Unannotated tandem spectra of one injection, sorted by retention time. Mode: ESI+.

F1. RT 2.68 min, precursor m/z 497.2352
#m/z	Abundance
495.1535	23
495.2431	1000
497.2360	513

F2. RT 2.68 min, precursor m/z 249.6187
#m/z	Abundance
139.0525	155
161.0662	569
163.0277	454
183.0757	420
189.0406	213
196.0875	126
205.0452	123
205.0914	491
207.0531	593
218.0996	165
227.1035	1000
228.1072	121
232.7914	115
233.0722	281

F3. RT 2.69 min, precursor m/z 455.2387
#m/z	Abundance
87.0456	68
89.0598	1000
131.0732	51
133.0855	779
177.1114	409
221.1383	92
239.1486	53
265.1707	83
327.2042	48
353.2151	44
371.2253	82
397.2435	48
415.2587	67
442.8894	34

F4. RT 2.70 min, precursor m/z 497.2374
#m/z	Abundance
437.2354	77
495.2407	1000
497.2365	119

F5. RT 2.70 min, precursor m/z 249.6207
#m/z	Abundance
100.9868	218
145.0186	444
161.0668	739
163.0289	1000
171.0969	225
183.0799	444
189.0452	549
204.9479	254
205.0919	648
207.0536	768
225.0618	247
227.1010	690
233.0700	317
235.0683	352

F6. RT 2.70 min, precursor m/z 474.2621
#m/z	Abundance
89.0594	298
103.0385	23
133.0857	276
177.1118	170
221.1371	54
265.1654	33
371.2279	26
415.2537	24
459.2801	1000
460.2835	128

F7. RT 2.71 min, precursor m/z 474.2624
#m/z	Abundance
87.0433	25
89.0594	394
103.0377	48
133.0855	406
177.1119	184
221.1385	52
265.1641	26
309.1897	26
415.2545	38
459.2797	1000
460.2835	137

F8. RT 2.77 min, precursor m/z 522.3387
#m/z	Abundance
87.0439	29
89.0597	351
133.0857	411
134.0890	28
177.1119	190
221.1380	66
265.1643	33
309.1916	27
459.2794	26
503.3057	1000
504.3099	196
505.3129	52
520.3326	894
522.3392	55

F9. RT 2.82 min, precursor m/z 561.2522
#m/z	Abundance
87.0435	76
133.0820	151
261.1144	76
295.1860	127
338.0475	121
358.2374	85
417.0009	76
446.9754	112
468.0800	79
483.0764	100
502.1274	79
502.9944	82
558.3257	97
561.2450	1000

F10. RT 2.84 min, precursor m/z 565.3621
#m/z	Abundance
87.0440	26
89.0596	328
133.0856	348
134.0890	32
177.1126	198
221.1378	57
265.1644	32
309.1899	28
353.2152	34
459.2799	21
547.3322	1000
548.3364	247
549.3392	60
565.3621	459

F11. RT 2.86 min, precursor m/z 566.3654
#m/z	Abundance
89.0596	221
133.0859	241
177.1119	122
221.1384	33
265.1639	22
547.3330	617
548.3359	142
549.3383	34
564.3596	1000
566.3651	55

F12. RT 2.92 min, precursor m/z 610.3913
#m/z	Abundance
89.0594	147
133.0857	193
177.1125	89
221.1379	25
591.3588	413
592.3616	108
593.3635	26
608.3856	1000
610.3897	69

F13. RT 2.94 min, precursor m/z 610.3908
#m/z	Abundance
89.0595	147
133.0856	186
177.1119	81
221.1377	28
591.3589	416
592.3599	118
593.3649	28
608.3857	1000
610.3912	72

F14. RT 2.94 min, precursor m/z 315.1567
#m/z	Abundance
89.0602	88
133.0856	57
155.1037	35
161.0654	61
163.0294	63
188.1039	93
189.0463	41
196.0843	36
205.0848	31
207.0563	108
210.1178	56
240.1125	35
293.1408	48
315.1560	1000

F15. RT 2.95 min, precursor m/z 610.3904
#m/z	Abundance
87.0437	37
89.0594	255
133.0856	298
134.0878	27
177.1118	101
221.1392	22
591.3588	411
592.3625	111
593.3606	23
608.3857	1000
610.3889	66

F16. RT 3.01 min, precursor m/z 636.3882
#m/z	Abundance
87.0453	206
89.0590	752
133.0856	1000
134.0899	135
177.1125	650
221.1390	217
265.1620	133
283.1727	136
327.2137	94
353.2216	195
371.2284	89
397.2440	81
441.2705	74
636.3898	583

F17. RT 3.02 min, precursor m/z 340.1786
#m/z	Abundance
89.0567	50
133.0865	35
144.0748	49
145.0206	37
163.1000	27
166.0890	94
177.1119	55
189.1073	35
205.7570	27
223.1276	26
239.1621	30
329.6893	27
337.6643	57
340.1785	1000

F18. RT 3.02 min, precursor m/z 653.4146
#m/z	Abundance
87.0436	43
89.0595	484
131.0720	41
133.0857	546
134.0892	38
175.0945	49
177.1123	233
221.1370	50
309.1889	52
635.3846	951
636.3869	336
637.3894	70
650.3758	40
653.4142	1000

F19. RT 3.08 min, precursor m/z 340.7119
#m/z	Abundance
80.0540	169
89.0596	757
90.0625	86
102.0659	200
111.0736	68
117.0931	44
124.0788	82
131.0677	61
133.0854	1000
155.1000	298
168.1072	66
177.1125	416
199.1266	64
221.1385	137

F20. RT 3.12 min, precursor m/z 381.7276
#m/z	Abundance
89.0596	1000
124.0796	124
133.0859	816
134.0893	121
144.0774	377
166.0897	398
177.1103	266
188.1039	432
210.1160	235
221.1402	158
232.1306	203
362.2248	159
373.2147	500
373.7223	174

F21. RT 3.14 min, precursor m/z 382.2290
#m/z	Abundance
89.0591	1000
107.0663	84
133.0850	582
134.0881	105
144.0775	225
166.0901	480
177.1133	321
188.1033	420
210.1179	196
221.1391	124
337.1778	85
373.2181	248
373.7114	121
374.2201	79

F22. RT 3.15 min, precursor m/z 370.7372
#m/z	Abundance
89.0592	771
102.0671	82
124.0782	142
131.0686	92
133.0854	1000
146.0944	123
155.0996	229
164.1040	95
177.1116	803
199.1242	295
221.1404	313
265.1628	94
362.2258	196
362.7232	78

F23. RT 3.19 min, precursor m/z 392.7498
#m/z	Abundance
87.0427	65
89.0593	1000
102.0675	107
124.0822	80
133.0854	948
146.0927	81
155.0991	419
175.0962	90
177.1116	471
199.1267	323
221.1393	467
243.1537	93
265.1640	157
384.2387	176

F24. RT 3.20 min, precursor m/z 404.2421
#m/z	Abundance
89.0592	1000
133.0856	517
144.0767	145
166.0916	281
177.1149	142
188.1039	597
210.1185	130
221.1347	162
232.1309	409
254.1480	153
276.1571	166
384.7366	395
395.2278	542
395.7273	195

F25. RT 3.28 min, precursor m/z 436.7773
#m/z	Abundance
89.0598	1000
131.0701	117
133.0859	938
144.0790	98
155.0993	273
166.0915	101
175.0998	74
177.1114	399
199.1237	180
221.1375	232
243.1544	112
428.2666	182
428.7627	186
435.2230	137

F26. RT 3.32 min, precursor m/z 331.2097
#m/z	Abundance
169.0314	35
223.8454	30
227.0669	22
232.1492	45
240.1043	36
243.0557	28
248.9868	36
255.0996	34
264.0712	21
307.2236	33
321.0685	19
329.1439	28
329.1970	132
331.2094	1000

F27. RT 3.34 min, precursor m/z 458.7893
#m/z	Abundance
80.0544	119
87.0420	113
89.0586	987
102.0688	113
124.0812	116
133.0853	1000
134.0890	137
155.0974	162
177.1126	597
199.1258	222
221.1413	442
243.1560	236
450.2820	166
458.7926	104

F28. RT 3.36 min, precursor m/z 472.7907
#m/z	Abundance
89.0602	771
103.0359	72
124.0796	154
131.0712	97
133.0852	1000
146.0943	96
155.0999	261
168.1071	70
175.0959	81
177.1115	651
178.1128	73
199.1248	180
221.1392	266
265.1656	86

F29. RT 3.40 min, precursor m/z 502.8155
#m/z	Abundance
80.0559	173
89.0599	810
102.0661	135
133.0857	1000
144.0779	161
166.0911	129
177.1123	603
188.1060	111
199.1273	149
210.1164	111
221.1395	247
243.1540	176
265.1673	117
501.2598	187

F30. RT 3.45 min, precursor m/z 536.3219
#m/z	Abundance
89.0590	1000
133.0851	617
166.0921	183
177.1133	436
210.1146	161
232.1310	238
243.1525	150
516.8120	132
524.8259	158
525.3237	143
525.8323	186
527.3080	411
527.8085	355
536.3203	145

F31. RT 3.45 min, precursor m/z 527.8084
#m/z	Abundance
87.0427	114
89.0593	770
102.0675	93
131.0741	92
133.0857	1000
144.0778	110
166.0919	157
177.1117	593
178.1131	116
199.1227	210
210.1153	221
221.1383	289
232.1301	94
243.1523	94

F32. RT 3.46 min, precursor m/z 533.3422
#m/z	Abundance
89.0594	778
103.0417	145
133.0857	1000
177.1118	565
221.1411	273
254.1419	135
265.1646	156
516.3173	208
516.8146	218
524.8282	585
525.3325	360
527.3058	612
527.8124	127
533.3442	301

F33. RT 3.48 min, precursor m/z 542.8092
#m/z	Abundance
80.0552	206
89.0583	997
103.0364	262
131.0715	239
133.0852	1000
164.1050	206
177.1140	417
199.1224	231
221.1419	223
243.1537	259
532.3141	231
538.2490	169
540.3358	251
542.8101	197

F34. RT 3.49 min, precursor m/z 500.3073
#m/z	Abundance
139.0749	103
183.0994	151
201.0825	101
201.1122	1000
201.2176	87
245.1485	176
303.1340	117
333.1973	89
363.0738	87
403.0107	95
465.2720	215
483.2873	285
484.2843	209
500.3055	525

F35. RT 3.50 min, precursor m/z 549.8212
#m/z	Abundance
89.0596	989
117.0937	139
131.0733	89
133.0846	1000
155.0989	147
175.0975	107
177.1098	566
178.1166	115
199.1279	280
221.1363	316
243.1529	272
265.1656	254
546.8329	122
547.3444	202

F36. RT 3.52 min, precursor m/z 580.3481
#m/z	Abundance
89.0584	821
133.0855	1000
144.0794	321
177.1127	828
210.1157	203
221.1385	227
568.8532	575
569.3504	425
569.8608	211
571.3327	738
571.8353	317
577.3655	474
577.8682	264
580.3467	335

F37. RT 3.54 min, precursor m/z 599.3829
#m/z	Abundance
87.0452	133
89.0597	711
133.0853	890
144.0773	152
177.1114	516
221.1396	484
232.1293	167
254.1374	163
582.3626	166
590.8683	1000
591.3715	636
591.8624	256
593.8507	274
599.3842	512

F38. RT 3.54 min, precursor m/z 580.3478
#m/z	Abundance
87.0426	142
89.0590	822
124.0838	154
133.0853	950
155.1010	130
177.1106	1000
199.1283	186
221.1403	150
265.1657	177
569.3591	146
571.3295	158
571.8410	187
577.3693	122
580.3455	136

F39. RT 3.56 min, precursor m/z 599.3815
#m/z	Abundance
87.0455	211
89.0593	576
133.0856	1000
177.1138	487
210.1177	142
221.1387	227
243.1564	169
582.8528	156
590.8699	610
591.3699	677
591.8737	146
593.3417	296
593.8480	399
599.3826	739

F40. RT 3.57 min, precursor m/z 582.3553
#m/z	Abundance
87.0418	296
89.0577	1000
133.0850	950
134.0905	251
146.0950	399
155.0993	459
177.1092	443
199.1290	352
221.1393	594
243.1501	271
265.1648	271
503.3066	176
575.8503	170
579.8577	173

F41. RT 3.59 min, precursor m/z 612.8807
#m/z	Abundance
89.0593	448
117.0934	84
124.0778	110
133.0858	1000
134.0892	85
177.1121	350
221.1372	263
243.1544	129
265.1641	176
287.1755	64
309.1911	78
353.2108	72
611.3137	65
612.8812	167

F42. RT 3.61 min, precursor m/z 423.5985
#m/z	Abundance
89.0583	505
102.0673	184
124.0792	148
133.0841	405
144.0778	160
177.1099	272
186.1131	99
199.1267	104
215.1266	1000
221.1374	281
259.1560	141
283.1719	134
391.2377	131
409.2357	366

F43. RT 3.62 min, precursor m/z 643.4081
#m/z	Abundance
89.0602	561
133.0853	632
147.0659	94
177.1099	353
221.1343	124
232.1283	104
243.1513	127
252.1655	110
634.8927	1000
635.3922	538
635.9017	234
637.3715	342
637.8785	146
643.4072	929

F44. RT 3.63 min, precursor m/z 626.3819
#m/z	Abundance
89.0580	111
133.0849	268
177.1088	182
221.1391	145
245.9347	68
254.1457	59
265.1606	112
476.9962	66
478.9937	67
541.0103	84
615.3610	82
623.0345	1000
624.0341	336
624.3645	81

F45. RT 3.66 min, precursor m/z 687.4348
#m/z	Abundance
87.0423	164
89.0596	291
90.0633	81
133.0849	766
134.0861	81
177.1109	350
331.1741	87
372.9137	96
678.9266	280
679.4126	122
679.9233	184
680.4199	81
681.4042	149
687.4346	1000

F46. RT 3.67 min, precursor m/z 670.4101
#m/z	Abundance
89.0620	326
131.0698	256
133.0867	1000
147.0682	210
177.1136	774
199.0967	156
254.1377	186
265.1654	152
615.8469	162
667.3932	152
667.9005	485
668.4073	351
668.8931	210
670.4155	326

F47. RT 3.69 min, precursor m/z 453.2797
#m/z	Abundance
89.0583	301
102.0674	114
124.0788	270
133.0863	307
146.0974	114
166.0880	122
177.1100	170
199.1260	112
215.1284	1000
216.1286	120
259.1593	189
304.1948	112
405.2217	110
435.2634	100

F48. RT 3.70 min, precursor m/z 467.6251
#m/z	Abundance
80.0530	97
89.0589	517
124.0788	124
133.0845	584
146.0976	93
177.1134	257
188.1038	91
199.1258	103
215.1277	1000
216.1295	105
221.1354	89
259.1571	94
435.2565	291
453.2713	297

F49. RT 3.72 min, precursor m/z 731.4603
#m/z	Abundance
89.0613	250
120.0766	101
133.0877	540
173.0785	96
177.1125	215
188.1030	101
252.1555	128
285.1008	104
309.1839	133
391.1949	93
722.9362	117
723.9650	125
729.1354	122
731.4592	1000

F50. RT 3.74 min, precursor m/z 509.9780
#m/z	Abundance
80.0522	182
89.0585	759
133.0853	602
134.0879	158
155.0983	361
166.0897	333
168.1060	254
177.1131	781
210.1146	325
215.1276	1000
221.1395	456
232.1324	205
243.1494	172
497.2920	201

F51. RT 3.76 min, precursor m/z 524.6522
#m/z	Abundance
80.0540	205
89.0451	131
89.0589	470
90.0600	240
133.0872	1000
155.0679	166
166.0920	368
177.1121	627
188.1019	343
199.1232	232
221.1368	259
232.1294	185
265.1717	209
518.9764	146

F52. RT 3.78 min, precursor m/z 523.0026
#m/z	Abundance
89.0591	1000
117.0921	133
124.0805	143
131.0690	210
133.0849	812
134.0887	144
155.1001	464
168.1071	144
177.1128	662
199.1285	322
221.1360	153
243.1511	217
520.2822	440
521.2790	181

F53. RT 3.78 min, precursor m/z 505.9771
#m/z	Abundance
80.0536	104
87.0436	229
89.0584	472
102.0693	92
124.0806	97
131.0685	155
133.0855	1000
144.0832	97
146.0936	113
155.0983	186
177.1125	512
199.1268	160
219.1222	92
221.1359	87

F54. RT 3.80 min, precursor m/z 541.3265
#m/z	Abundance
89.0596	698
124.0816	193
133.0857	699
177.1119	750
199.1266	336
210.1172	196
215.1286	1000
216.1298	199
221.1398	235
243.1520	270
259.1560	202
298.1699	171
303.1784	227
523.3109	211

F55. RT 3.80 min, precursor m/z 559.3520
#m/z	Abundance
89.0600	150
133.0855	105
177.1132	51
197.1125	46
215.1281	1000
216.1306	102
259.1542	184
303.1773	85
347.2044	71
523.3137	219
541.3231	151
542.3269	70
557.6349	46
559.3553	131

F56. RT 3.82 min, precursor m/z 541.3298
#m/z	Abundance
89.0594	1000
133.0848	781
144.0722	151
166.0917	266
177.1119	450
199.1271	193
215.1280	766
216.1278	168
221.1391	241
265.1699	147
303.1786	166
523.3092	261
524.3116	184
541.3279	157

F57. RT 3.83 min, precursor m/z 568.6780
#m/z	Abundance
89.0586	693
124.0794	270
133.0838	759
166.0914	351
177.1126	1000
182.1165	238
185.1144	282
215.1286	514
221.1387	389
232.1257	329
243.1532	295
563.0035	282
563.6802	339
564.0021	307

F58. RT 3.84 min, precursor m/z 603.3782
#m/z	Abundance
89.0593	65
125.0995	43
133.0856	108
177.1110	59
215.1282	1000
216.1319	116
259.1534	124
303.1813	101
347.2128	60
391.2316	44
567.3362	188
585.3516	206
586.3537	67
603.3752	208

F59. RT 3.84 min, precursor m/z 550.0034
#m/z	Abundance
85.0246	84
87.0452	220
89.0596	1000
102.0693	123
124.0789	109
133.0857	833
155.0996	432
168.1048	81
176.0948	104
177.1137	297
199.1251	169
221.1370	419
243.1495	166
354.2184	111

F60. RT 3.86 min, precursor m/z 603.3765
#m/z	Abundance
133.0854	132
177.1143	52
215.1278	1000
216.1303	176
241.1440	57
259.1563	170
260.1605	54
303.1809	92
347.2057	98
567.3394	147
585.3502	192
586.3507	85
601.6653	69
603.3791	245

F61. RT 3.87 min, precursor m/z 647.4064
#m/z	Abundance
89.0588	113
125.0958	58
133.0835	135
215.1277	1000
216.1287	148
241.1435	59
259.1551	178
303.1779	130
347.2092	75
611.3597	186
629.3182	57
629.3741	282
630.3795	86
647.4027	345

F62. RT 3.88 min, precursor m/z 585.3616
#m/z	Abundance
80.0545	240
89.0593	800
113.0581	190
133.0856	1000
134.0924	247
155.1012	380
177.1121	320
215.1263	667
232.1368	260
265.1646	270
295.6977	247
347.2045	210
520.3452	217
567.3420	190

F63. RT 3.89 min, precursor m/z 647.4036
#m/z	Abundance
89.0590	59
133.0879	95
197.1182	48
215.1281	1000
216.1304	140
259.1563	174
260.1533	39
303.1801	242
347.2068	66
351.1237	33
611.3672	83
629.3682	204
630.3750	68
647.4031	267

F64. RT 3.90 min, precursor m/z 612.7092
#m/z	Abundance
89.0595	1000
133.0856	896
144.0766	274
155.0995	192
177.1124	391
185.1191	280
199.1267	215
215.1261	280
221.1428	342
243.1503	300
265.1634	179
323.8766	173
554.1912	179
606.0538	186

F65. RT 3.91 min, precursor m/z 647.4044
#m/z	Abundance
133.0873	150
177.1153	57
215.1278	1000
216.1322	112
221.1378	54
259.1516	96
303.1858	126
304.1871	83
347.2100	67
560.4322	45
611.3492	67
629.3752	155
630.3716	82
647.4069	271

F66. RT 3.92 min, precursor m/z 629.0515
#m/z	Abundance
89.0579	500
133.0856	687
146.0944	199
166.0915	247
177.1120	1000
188.1021	220
199.1225	289
215.1278	196
221.1369	193
237.1322	250
243.1526	265
265.1655	226
344.2141	229
611.3666	190

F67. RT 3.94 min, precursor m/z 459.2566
#m/z	Abundance
117.0913	65
133.0868	204
157.1189	63
178.0842	52
205.1265	59
215.0918	58
221.1365	63
282.9012	58
283.1470	67
290.8543	58
383.2128	63
426.5195	76
456.0789	63
459.2585	1000

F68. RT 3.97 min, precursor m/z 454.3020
#m/z	Abundance
89.0595	96
116.0845	58
141.0305	72
163.0260	61
176.1071	56
199.1344	1000
200.1359	196
273.1553	91
287.1857	67
331.2206	110
416.2208	63
419.2718	187
431.9106	60
454.2995	161

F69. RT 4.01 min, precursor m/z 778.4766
#m/z	Abundance
133.0859	99
177.1264	69
215.1269	476
216.1312	89
221.1426	77
222.8549	65
259.1570	102
303.1819	162
347.2076	99
348.2140	74
744.4545	62
761.4537	86
762.4392	66
778.4847	1000

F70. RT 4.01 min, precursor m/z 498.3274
#m/z	Abundance
89.0584	167
133.0871	90
173.1187	68
199.1326	1000
200.1394	205
201.0977	60
229.1419	90
243.1581	78
331.2111	65
427.0605	54
463.2976	184
464.2931	129
481.3073	70
498.3320	302

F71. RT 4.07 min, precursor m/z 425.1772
#m/z	Abundance
117.0942	70
145.1025	51
163.1128	50
175.1271	33
181.1268	33
199.1182	32
215.1261	81
233.1804	50
251.1869	38
306.1413	35
365.1589	140
423.1601	54
423.1942	36
425.1786	1000

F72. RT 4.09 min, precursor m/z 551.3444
#m/z	Abundance
80.0524	104
89.0576	124
133.0864	117
186.1222	155
199.1306	1000
207.7890	93
267.9128	135
277.1047	122
394.8615	93
446.8570	101
548.2847	158
548.3394	176
549.2885	148
551.3393	161

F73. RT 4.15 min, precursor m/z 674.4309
#m/z	Abundance
89.0546	120
109.0627	71
133.0885	136
199.0932	96
199.1317	1000
200.1347	132
205.1436	73
221.1369	73
229.1440	86
331.2189	73
350.8879	75
455.5140	75
639.3948	101
674.4253	706

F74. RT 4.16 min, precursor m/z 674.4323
#m/z	Abundance
89.0620	86
109.1012	66
133.0856	155
166.0894	53
199.1332	1000
200.1368	59
229.1469	60
246.9794	52
331.2116	62
487.1585	67
498.2056	59
639.3839	113
671.4149	60
674.4368	776

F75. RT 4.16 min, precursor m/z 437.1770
#m/z	Abundance
129.0685	103
133.1026	126
155.0929	98
157.0835	83
193.1236	126
235.9294	86
244.1387	103
272.9756	78
316.1763	83
319.1429	83
353.1078	78
377.1480	95
435.2347	132
437.1728	1000

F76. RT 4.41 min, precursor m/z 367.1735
#m/z	Abundance
111.0801	62
124.0831	70
143.1062	70
165.1306	130
171.1312	60
172.8935	68
227.0497	75
247.1337	99
257.1241	75
307.1594	162
319.9796	64
351.0826	83
365.1519	81
367.1688	1000

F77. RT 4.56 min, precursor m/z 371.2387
#m/z	Abundance
145.1028	84
149.0228	81
149.1339	123
175.0274	95
177.1271	267
178.1281	81
181.0858	81
204.0993	97
235.0874	95
237.1524	412
329.1909	97
349.2010	97
369.2004	125
371.2387	1000

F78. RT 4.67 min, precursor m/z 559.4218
#m/z	Abundance
117.0924	748
118.0975	133
133.0892	153
175.1305	1000
233.1702	371
237.1372	108
291.2140	241
463.3982	119
501.3187	125
517.9693	119
540.3542	142
541.3926	816
542.3890	286
557.3662	122

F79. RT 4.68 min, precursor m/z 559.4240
#m/z	Abundance
115.0728	126
117.0907	889
133.0865	157
155.0700	114
169.1204	178
175.1337	511
191.0090	117
233.1756	237
291.2146	299
309.2249	151
369.1774	117
541.3950	1000
542.3987	222
559.4210	271

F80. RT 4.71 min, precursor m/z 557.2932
#m/z	Abundance
99.0774	107
143.1109	148
158.9276	63
175.1314	114
177.1125	57
212.1325	74
233.1511	63
233.1784	172
234.1748	57
292.2273	66
448.8448	66
541.3873	255
542.3935	133
557.2930	1000

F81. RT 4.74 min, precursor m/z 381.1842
#m/z	Abundance
93.0617	40
185.1252	56
199.1293	51
257.0443	43
261.1454	170
263.2395	48
313.1714	40
321.1630	185
322.1741	86
324.1602	47
325.2218	42
338.1118	43
345.0767	39
381.1867	1000

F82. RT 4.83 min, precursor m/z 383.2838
#m/z	Abundance
133.0845	22
171.1377	1000
172.1420	127
173.1431	22
365.2542	102
366.2608	27
381.1911	30

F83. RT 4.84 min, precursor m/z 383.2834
#m/z	Abundance
171.1377	1000
172.1422	104
365.2545	118
366.2570	32
381.1873	23

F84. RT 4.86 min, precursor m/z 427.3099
#m/z	Abundance
89.0596	20
133.0857	24
171.1380	1000
172.1413	108
409.2784	156
410.2835	27

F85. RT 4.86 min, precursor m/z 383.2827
#m/z	Abundance
171.1380	1000
172.1419	143
365.2547	151
366.2569	31

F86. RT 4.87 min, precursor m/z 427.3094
#m/z	Abundance
133.0856	31
171.1380	1000
172.1415	125
409.2800	192
410.2820	60
427.3099	32

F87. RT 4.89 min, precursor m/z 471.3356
#m/z	Abundance
89.0593	25
171.1379	1000
172.1409	91
453.3061	186
454.3080	50
471.3338	49

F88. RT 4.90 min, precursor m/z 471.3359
#m/z	Abundance
89.0589	32
133.0857	36
171.1379	1000
172.1409	104
453.3053	172
454.3101	51
471.3342	41

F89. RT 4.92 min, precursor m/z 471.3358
#m/z	Abundance
89.0592	23
133.0862	34
171.1379	1000
172.1414	106
453.3061	179
454.3103	52
471.3357	32

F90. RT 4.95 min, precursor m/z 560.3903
#m/z	Abundance
89.0593	40
133.0857	59
171.1379	1000
172.1411	103
177.1118	28
541.3579	284
542.3612	71
558.3851	578
560.3906	35

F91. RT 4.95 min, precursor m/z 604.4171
#m/z	Abundance
89.0594	45
133.0860	58
171.1379	1000
172.1418	115
177.1115	21
585.3850	176
586.3903	49
602.4110	574
604.4158	38

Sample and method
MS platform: maXis
Study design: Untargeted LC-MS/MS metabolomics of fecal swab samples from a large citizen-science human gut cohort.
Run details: run type: blank
Study: AmericanGut3K dataset
